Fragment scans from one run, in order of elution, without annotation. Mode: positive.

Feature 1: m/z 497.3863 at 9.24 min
# Mass, Abund
92.889, 349
226.953, 756
233.123, 446
270.313, 339
271.273, 330
294.939, 475
300.985, 281
303.015, 504
314.870, 466
315.145, 369
317.077, 369
348.402, 339
359.032, 466
362.911, 291
363.943, 330
406.431, 369
428.464, 485
455.312, 999
458.928, 388
462.405, 330
494.316, 320
494.562, 805

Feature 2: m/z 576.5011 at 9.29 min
# Mass, Abund
134.989, 165
178.109, 147
216.906, 132
219.208, 118
226.127, 140
227.947, 150
232.993, 183
255.265, 140
315.002, 265
324.936, 147
370.005, 136
439.271, 140
442.870, 172
511.484, 122
551.028, 193
561.854, 240
563.506, 136
572.889, 186
574.325, 158
574.375, 222
574.677, 129
576.502, 999

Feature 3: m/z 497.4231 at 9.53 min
# Mass, Abund
184.890, 50
186.134, 76
226.947, 72
227.959, 43
236.227, 56
270.981, 50
286.891, 47
293.990, 52
315.004, 57
362.919, 44
388.279, 56
437.255, 44
450.860, 49
455.325, 47
457.352, 51
459.829, 64
489.549, 57
494.560, 43
495.263, 49
495.414, 63
495.560, 46
497.420, 999

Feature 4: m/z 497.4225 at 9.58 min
# Mass, Abund
122.095, 285
226.950, 854
245.989, 201
270.981, 257
293.965, 335
294.938, 251
297.007, 246
358.997, 234
359.031, 352
363.931, 396
430.341, 240
430.923, 234
449.381, 195
454.293, 246
461.319, 246
478.044, 218
494.138, 234
494.568, 402
495.400, 262
495.595, 201
495.825, 268
497.418, 999

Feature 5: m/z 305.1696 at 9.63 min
# Mass, Abund
75.064, 474
77.097, 390
101.058, 965
113.133, 593
147.022, 85
188.004, 627
209.096, 254
223.126, 694
223.251, 339
246.113, 999
274.138, 491
303.121, 965

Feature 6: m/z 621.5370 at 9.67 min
# Mass, Abund
115.074, 536
117.100, 414
127.145, 357
139.119, 406
141.165, 439
159.132, 447
233.179, 520
234.188, 439
255.275, 999
309.227, 455
309.998, 366
313.309, 463
348.758, 447
371.350, 601
484.980, 374
507.383, 398
574.329, 447
596.148, 398
619.360, 593
619.442, 414
619.517, 487
619.978, 503

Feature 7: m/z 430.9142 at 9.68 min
# Mass, Abund
90.974, 146
135.005, 152
226.952, 999
270.976, 127
275.105, 112
294.942, 285
303.976, 136
309.287, 115
360.912, 140
360.999, 109
361.128, 105
361.994, 146
362.931, 180
365.140, 158
390.753, 133
415.254, 112
422.148, 109
428.308, 109
428.360, 118
429.176, 109
429.317, 233
430.911, 146

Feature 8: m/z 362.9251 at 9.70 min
# Mass, Abund
100.938, 98
158.967, 435
220.279, 107
226.953, 999
227.845, 89
227.950, 186
289.140, 124
360.130, 195
360.224, 111
360.353, 164
361.112, 213
361.156, 213
361.211, 164
361.237, 124

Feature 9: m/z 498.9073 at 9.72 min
# Mass, Abund
135.002, 276
157.040, 331
158.969, 627
226.885, 248
226.949, 999
226.981, 365
227.956, 214
254.210, 303
259.139, 234
270.965, 331
291.154, 303
294.937, 269
311.176, 227
362.920, 289
384.902, 269
386.289, 282
434.753, 344
463.793, 324
496.265, 248
496.331, 310
497.258, 303
497.405, 234

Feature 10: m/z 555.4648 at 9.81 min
# Mass, Abund
135.005, 86
184.890, 95
217.109, 86
226.951, 84
227.206, 108
270.978, 97
287.981, 90
315.020, 111
340.332, 86
350.940, 99
352.893, 84
354.037, 99
369.320, 77
369.358, 84
375.191, 108
434.243, 84
552.351, 93
552.412, 93
553.347, 90
553.456, 81
553.535, 147
555.461, 999

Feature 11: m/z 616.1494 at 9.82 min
# Mass, Abund
170.072, 621
241.082, 500
250.007, 621
267.988, 573
269.002, 536
273.984, 500
284.053, 536
356.068, 889
357.068, 975
358.071, 999
415.461, 597
423.978, 646
451.367, 536
589.384, 536
590.737, 548
595.405, 561
612.203, 658
613.187, 938
613.424, 573
614.177, 731
614.347, 792
614.411, 634

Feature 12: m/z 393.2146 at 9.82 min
# Mass, Abund
190.905, 195
253.103, 106
254.997, 234
280.012, 177
323.975, 155
325.794, 234
327.229, 181
352.317, 239
366.842, 110
369.094, 106
393.211, 999

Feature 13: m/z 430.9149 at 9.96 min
# Mass, Abund
90.981, 161
158.962, 349
216.927, 150
226.955, 999
227.958, 143
231.089, 154
262.943, 176
294.949, 225
295.938, 150
296.993, 109
298.033, 240
309.220, 75
362.930, 124
365.193, 79
365.715, 139
382.205, 146
397.748, 180
428.877, 75
429.219, 169
429.248, 124
429.276, 184
429.317, 146

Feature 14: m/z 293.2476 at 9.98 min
# Mass, Abund
85.874, 119
96.102, 84
96.918, 54
98.006, 226
108.080, 149
128.037, 199
140.103, 134
158.966, 325
159.969, 145
160.132, 999
160.826, 61
161.138, 149
207.095, 218
207.875, 153
226.951, 310
276.708, 134
279.137, 153
291.181, 145
291.229, 168

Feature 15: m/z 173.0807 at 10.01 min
# Mass, Abund
102.049, 51
140.100, 336
173.078, 999

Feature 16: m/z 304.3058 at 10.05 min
# Mass, Abund
91.057, 648
116.995, 999
146.090, 759
174.148, 851
176.784, 814
206.200, 759
254.289, 666
263.870, 814
282.964, 537

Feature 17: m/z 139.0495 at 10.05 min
# Mass, Abund
96.056, 378
121.041, 441
122.042, 369
122.081, 441
122.910, 225
136.113, 342
137.114, 360
139.050, 999

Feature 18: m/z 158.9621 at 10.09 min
# Mass, Abund
90.973, 874
116.037, 696
131.058, 803
146.077, 731
146.092, 999

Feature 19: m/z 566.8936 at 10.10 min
# Mass, Abund
158.962, 219
164.030, 311
226.952, 999
227.951, 274
265.265, 231
270.975, 140
294.940, 213
296.935, 189
299.200, 256
307.184, 262
312.048, 231
362.923, 695
430.915, 767
432.313, 201
497.388, 244
498.876, 165
504.126, 225
563.417, 207
564.438, 158
564.690, 353
565.010, 268
565.341, 292

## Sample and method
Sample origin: Homo sapiens
Instrument: maXis
Preparation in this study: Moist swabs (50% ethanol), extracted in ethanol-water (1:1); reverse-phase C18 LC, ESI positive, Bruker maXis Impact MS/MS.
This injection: material: skin swab
Study: 3D molecular analysis of skin surface -man -Woman. MS/MS Data
